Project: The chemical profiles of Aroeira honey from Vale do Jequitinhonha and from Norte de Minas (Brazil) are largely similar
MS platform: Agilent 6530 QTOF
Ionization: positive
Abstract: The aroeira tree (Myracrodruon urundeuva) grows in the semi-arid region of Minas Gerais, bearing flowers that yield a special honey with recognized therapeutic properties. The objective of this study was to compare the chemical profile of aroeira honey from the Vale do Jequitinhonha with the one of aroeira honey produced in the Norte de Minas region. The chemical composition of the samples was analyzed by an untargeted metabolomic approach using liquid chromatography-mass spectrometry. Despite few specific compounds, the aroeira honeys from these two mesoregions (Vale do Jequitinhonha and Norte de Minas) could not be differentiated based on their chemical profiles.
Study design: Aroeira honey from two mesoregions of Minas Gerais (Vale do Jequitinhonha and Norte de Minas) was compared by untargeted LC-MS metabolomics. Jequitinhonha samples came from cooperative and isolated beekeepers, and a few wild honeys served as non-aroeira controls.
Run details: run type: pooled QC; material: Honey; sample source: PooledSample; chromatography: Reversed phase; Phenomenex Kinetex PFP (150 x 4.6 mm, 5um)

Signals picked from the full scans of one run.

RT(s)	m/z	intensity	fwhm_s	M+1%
551	345.144	1.7e3	12	-
551	207.113	1.6e3	3	-
551	250.093	1.2e3	6	-
551	227.096	4.0e3	5	-
551	541.224	2.6e3	5	42
551	379.150	2.6e3	8	-
551	225.060	2.5e3	4	-
551	393.123	2.5e3	4	-
551	383.299	2.2e3	6	-
551	221.101	2.0e3	5	-
551	321.093	1.8e3	7	-
551	291.080	1.7e3	6	-
551	119.084	1.7e3	5	-
551	553.271	1.4e3	3	-
551	551.254	1.4e3	5	-
551	133.101	1.2e3	7	-
551	256.099	1.1e3	8	-
551	545.133	1.1e3	3	-
552	199.117	5.1e3	3	22
552	563.112	4.8e3	3	25
552	561.114	4.7e3	3	-
552	509.173	4.7e3	4	30
552	239.113	4.6e3	4	-
552	109.101	4.5e3	5	-
552	191.074	4.2e3	3	-
552	261.035	4.1e3	5	-
552	415.237	3.9e3	4	30
552	468.191	3.7e3	4	-
552	225.057	3.4e3	4	-
552	143.002	3.4e3	4	-
552	541.110	3.1e3	4	39
552	105.070	3.0e3	6	-
552	281.044	2.4e3	4	-
552	245.065	2.1e3	3	-
552	309.094	2.0e3	4	-
552	223.065	1.8e3	6	-
552	401.250	1.8e3	4	-
552	581.265	1.6e3	5	-
552	577.089	1.6e3	4	-
552	377.145	1.4e3	5	-
552	443.136	1.4e3	5	-
552	123.012	1.4e3	3	-
552	231.082	1.4e3	6	-
552	497.238	1.3e3	3	-
552	124.992	1.3e3	7	-
552	305.157	1.2e3	11	-
552	357.152	1.2e3	5	-
552	601.070	1.1e3	4	-
552	172.101	5.0e3	4	-
552	255.091	4.8e3	5	-
552	111.080	4.3e3	5	-
552	271.065	4.0e3	4	30
552	431.208	3.6e3	4	41
552	253.052	3.2e3	4	-
552	597.294	2.5e3	4	-
552	449.194	2.2e3	6	-
552	182.122	2.1e3	2	-
552	571.146	2.1e3	4	-
552	108.088	2.1e3	3	-
552	439.232	2.0e3	5	-
552	527.224	1.9e3	3	-
552	111.012	1.9e3	6	-
552	241.106	1.8e3	5	-
552	123.116	1.7e3	11	-
552	105.044	1.6e3	5	-
552	290.093	1.6e3	5	-
552	192.103	1.5e3	3	-
552	237.081	1.5e3	5	-
552	331.061	1.4e3	3	-
552	325.026	1.4e3	4	-
552	108.997	1.3e3	4	-
552	266.067	1.3e3	3	-
552	573.139	1.2e3	3	-
552	465.236	1.2e3	3	-
552	365.225	1.1e3	4	-
552	247.059	1.1e3	4	-
552	310.129	1.1e3	11	-
553	387.169	4.0e3	5	29
553	243.022	3.2e3	4	-
553	193.108	2.4e3	4	-
553	308.132	2.2e3	8	-
553	121.064	1.6e3	3	-
553	240.114	1.3e3	5	-
553	119.016	1.3e3	5	-
553	108.084	1.2e3	6	-
553	409.150	1.1e3	7	-
553	249.093	2.8e3	6	-
553	465.187	1.7e3	4	-
553	399.260	1.5e3	5	-
553	207.032	1.2e3	5	-
553	234.150	1.1e3	10	-
554	211.086	2.0e3	3	-
554	261.129	1.5e3	25	-
554	318.110	1.4e3	5	-
554	233.131	1.1e3	6	-
555	200.107	1.1e3	4	-
555	441.299	1.1e3	25	-
555	141.037	1.4e3	18	-
555	146.093	1.2e3	6	-
556	147.056	4.4e3	4	-
